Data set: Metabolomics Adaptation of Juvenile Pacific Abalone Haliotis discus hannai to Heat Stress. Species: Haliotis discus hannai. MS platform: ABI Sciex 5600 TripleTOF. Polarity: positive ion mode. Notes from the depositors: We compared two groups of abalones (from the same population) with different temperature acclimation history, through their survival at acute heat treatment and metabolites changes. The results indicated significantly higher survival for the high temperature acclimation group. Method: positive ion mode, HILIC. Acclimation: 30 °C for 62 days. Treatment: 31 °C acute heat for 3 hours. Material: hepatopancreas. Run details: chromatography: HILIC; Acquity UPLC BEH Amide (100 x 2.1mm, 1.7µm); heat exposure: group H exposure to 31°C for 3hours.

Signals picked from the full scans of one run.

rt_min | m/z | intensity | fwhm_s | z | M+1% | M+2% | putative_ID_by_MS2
0.58 | 359.219 | 5.1e4 | 3 | - | - | - |
0.58 | 375.251 | 4.8e4 | 4 | - | - | - |
0.58 | 373.236 | 3.7e4 | 2 | - | - | - |
0.58 | 349.235 | 3.4e4 | 3 | - | - | - | C21H33O4+
0.58 | 278.246 | 2.5e4 | 3 | - | - | - |
0.59 | 415.211 | 2.0e6 | 3 | 1 | 25 | - |
0.59 | 432.237 | 4.6e5 | 2 | 1 | 22 | - |
0.59 | 460.268 | 9.7e4 | 3 | 1 | 29 | - |
0.59 | 293.185 | 8.4e4 | 2 | - | - | - | C16H25N2O3+
0.59 | 119.084 | 7.5e4 | 3 | - | - | - |
0.59 | 488.355 | 5.8e4 | 2 | - | - | - |
0.59 | 197.116 | 3.1e4 | 3 | - | - | - |
0.59 | 307.189 | 2.6e4 | 3 | - | - | - |
0.59 | 295.116 | 2.4e4 | 2 | - | - | - |
0.60 | 387.179 | 2.9e6 | 2 | 1 | 22 | 3 |
0.60 | 404.205 | 6.1e5 | 2 | 1 | 24 | - |
0.60 | 259.200 | 2.3e5 | 2 | 1 | 16 | - |
0.60 | 120.079 | 1.8e5 | 2 | - | - | - |
0.60 | 180.101 | 1.8e5 | 3 | - | - | - |
0.60 | 105.069 | 1.1e5 | 2 | - | - | - |
0.60 | 267.120 | 9.8e4 | 2 | - | - | - |
0.60 | 645.373 | 4.7e4 | 3 | 1 | 31 | - |
0.61 | 146.116 | 3.3e5 | 3 | - | - | - |
0.61 | 86.096 | 1.5e5 | 2 | - | - | - |
0.61 | 395.277 | 1.3e5 | 3 | 1 | 28 | - |
0.61 | 602.428 | 4.7e4 | 3 | 1 | 37 | 9 |
0.61 | 237.147 | 4.5e4 | 3 | - | - | - |
0.61 | 393.259 | 2.4e4 | 6 | - | - | - |
0.61 | 526.428 | 2.2e4 | 3 | 1 | 27 | - |
0.62 | 599.408 | 1.1e6 | 3 | 1 | 42 | 9 |
0.62 | 245.185 | 4.1e5 | 3 | 1 | 12 | - |
0.62 | 617.417 | 4.0e5 | 3 | 1 | 45 | 11 | C40H57O5+
0.62 | 581.396 | 3.2e5 | 3 | 1 | 43 | 11 |
0.62 | 164.072 | 1.1e5 | 2 | 1 | 8 | - |
0.62 | 277.157 | 7.3e4 | 3 | - | - | - | C12H25N2O3S+
0.62 | 122.096 | 5.4e4 | 3 | - | - | - |
0.62 | 393.263 | 5.2e4 | 6 | 1 | 22 | - |
0.62 | 451.282 | 2.3e4 | 7 | - | - | - |
0.63 | 231.168 | 1.3e5 | 2 | - | - | - |
0.63 | 132.101 | 5.7e4 | 3 | - | - | - |
0.63 | 615.401 | 4.1e4 | 5 | - | - | - |
0.63 | 72.080 | 4.0e4 | 2 | - | - | - |
0.63 | 411.272 | 2.9e4 | 3 | - | - | - |
0.63 | 570.455 | 2.3e4 | 3 | 1 | 29 | - |
0.63 | 633.413 | 2.3e4 | 5 | 1 | 43 | 18 |
0.65 | 313.273 | 3.1e6 | 3 | 1 | 19 | 2 |
0.65 | 263.140 | 4.8e4 | 3 | - | - | - |
0.65 | 675.421 | 4.5e4 | 3 | 1 | 46 | 13 |
0.65 | 576.407 | 3.2e4 | 2 | - | - | - |
0.65 | 616.404 | 2.8e4 | 5 | - | - | - |
0.65 | 693.433 | 2.2e4 | 3 | 1 | 44 | - |
0.66 | 723.515 | 4.4e5 | 3 | 1 | 37 | 10 |
0.66 | 237.122 | 3.3e5 | 2 | 1 | 14 | 3 |
0.66 | 740.541 | 2.6e5 | 3 | 1 | 41 | 11 |
0.66 | 705.504 | 1.3e5 | 3 | 1 | 37 | 7 |
0.66 | 745.495 | 1.0e5 | 3 | 1 | 48 | 11 |
0.66 | 351.214 | 8.9e4 | 2 | - | - | - |
0.66 | 369.225 | 8.2e4 | 2 | 1 | 21 | - |
0.66 | 202.084 | 5.3e4 | 2 | - | - | - |
0.66 | 551.501 | 5.0e4 | 3 | 1 | 37 | - |
0.66 | 80.048 | 4.9e4 | 2 | - | - | - |
0.66 | 350.204 | 4.5e4 | 2 | - | - | - |
0.66 | 768.572 | 3.1e4 | 3 | 1 | 48 | - |
0.66 | 413.286 | 2.5e4 | 3 | - | - | - |
0.67 | 687.492 | 9.3e4 | 3 | 1 | 42 | 10 |
0.67 | 531.236 | 2.3e4 | 10 | 1 | 56 | - |
0.68 | 567.257 | 3.5e5 | 6 | 1 | 33 | 7 |
0.68 | 565.242 | 1.8e5 | 6 | 1 | 44 | - |
0.68 | 227.174 | 1.6e5 | 7 | 1 | 12 | - |
0.68 | 309.179 | 8.5e4 | 3 | - | - | - | C16H25N2O4+
0.68 | 316.221 | 8.4e4 | 3 | 1 | 20 | - | C15H30N3O4+
0.68 | 362.267 | 2.2e4 | 3 | - | - | - |
0.69 | 217.154 | 3.6e5 | 3 | 1 | 13 | - |
0.69 | 625.262 | 8.4e4 | 8 | - | - | - |
0.69 | 127.031 | 2.6e4 | 5 | - | - | - |
0.70 | 86.096 | 2.2e5 | 3 | 1 | 5 | - |
0.70 | 251.137 | 6.9e4 | 3 | - | - | - |
0.70 | 180.101 | 3.0e4 | 7 | - | - | - |
0.72 | 203.139 | 9.2e5 | 4 | 1 | 8 | - |
0.72 | 145.096 | 3.7e4 | 5 | - | - | - |
0.72 | 334.178 | 2.7e4 | 3 | - | - | - |
0.73 | 144.047 | 2.9e5 | 2 | - | - | - |
0.73 | 302.207 | 2.2e5 | 3 | - | - | - |
0.73 | 221.094 | 1.5e5 | 3 | - | - | - |
0.73 | 213.159 | 8.7e4 | 3 | - | - | - |
0.73 | 171.058 | 4.6e4 | 9 | 1 | 8 | - |
0.73 | 626.267 | 3.6e4 | 8 | 1 | 21 | 5 |
0.73 | 276.133 | 2.8e4 | 5 | - | - | - |
0.74 | 196.095 | 1.2e5 | 3 | - | - | - |
0.74 | 136.074 | 5.4e4 | 3 | - | - | - |
0.74 | 137.058 | 3.0e4 | 3 | - | - | - | C8H9O2+
0.74 | 345.241 | 2.8e4 | 2 | - | - | - |
0.75 | 189.123 | 4.8e5 | 2 | 1 | 8 | - |
0.75 | 217.154 | 3.9e5 | 2 | 1 | 12 | - |
0.75 | 72.081 | 1.8e5 | 3 | - | - | - |
0.75 | 319.225 | 1.7e5 | 3 | 1 | 16 | - |
0.75 | 301.215 | 1.1e5 | 3 | - | - | - |
0.76 | 247.165 | 4.6e5 | 3 | 1 | 10 | - | C11H23N2O4+
0.76 | 275.200 | 1.1e5 | 2 | - | - | - |
0.76 | 146.116 | 1.1e5 | 4 | - | - | - |
